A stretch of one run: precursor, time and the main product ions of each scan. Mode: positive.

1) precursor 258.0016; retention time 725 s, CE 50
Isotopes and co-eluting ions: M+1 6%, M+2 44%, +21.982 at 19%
**vs [above 70% of base peak]** 168.0069
**s [30-70%]** 59.8140	81.1814

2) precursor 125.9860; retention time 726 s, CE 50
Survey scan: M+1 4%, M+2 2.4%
**vs [above 70% of base peak]** 108.0445
**s [30-70%]** 80.0494	84.9597
**m [10-30%]** 76.0991	101.8485

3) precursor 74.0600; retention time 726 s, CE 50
**vs [above 70% of base peak]** 46.0651
**w [below 10%]** 74.0602

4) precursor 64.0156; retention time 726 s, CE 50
**vs [above 70% of base peak]** 41.9898	42.5303	43.3838

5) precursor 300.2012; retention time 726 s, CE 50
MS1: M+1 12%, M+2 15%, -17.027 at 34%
**vs [above 70% of base peak]** 77.7698	97.5482	104.3367	152.4576	278.3281

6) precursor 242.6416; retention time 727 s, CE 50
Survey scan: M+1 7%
**vs [above 70% of base peak]** 58.0651	84.0808
**s [30-70%]** 87.9152	88.0393	185.1279

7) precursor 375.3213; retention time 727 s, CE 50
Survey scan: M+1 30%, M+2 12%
**vs [above 70% of base peak]** 63.1218	77.3990	79.7725	89.0191	94.0227	153.3624

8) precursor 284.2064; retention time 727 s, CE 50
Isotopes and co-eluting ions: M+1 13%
**vs [above 70% of base peak]** 64.2936	120.6615	142.1556

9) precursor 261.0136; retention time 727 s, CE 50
**vs [above 70% of base peak]** 160.0110	188.0255
**s [30-70%]** 76.9078

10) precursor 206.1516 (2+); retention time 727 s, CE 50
**vs [above 70% of base peak]** 206.1520
**s [30-70%]** 58.0650	84.0807
**m [10-30%]** 60.0809	70.0652	241.1547
**w [below 10%]** 79.6743	128.1066	138.0901	155.9977	174.6033	349.7366

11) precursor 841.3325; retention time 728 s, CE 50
**vs [above 70% of base peak]** 437.6844	796.4421

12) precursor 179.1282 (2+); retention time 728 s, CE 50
**vs [above 70% of base peak]** 57.6889	63.1362	66.0143	79.0011	82.6374	84.0806	121.1164	151.1086	175.0583	228.4257	268.7927
**s [30-70%]** 51.8242	82.2569	134.6940	171.3138	214.0945

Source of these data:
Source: Homo sapiens (uninfected)
MS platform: Thermo Orbitrap Exploris 240
Dose: 41 µM
Health: uninfected
Material: red blood cells
Time: 12 h
This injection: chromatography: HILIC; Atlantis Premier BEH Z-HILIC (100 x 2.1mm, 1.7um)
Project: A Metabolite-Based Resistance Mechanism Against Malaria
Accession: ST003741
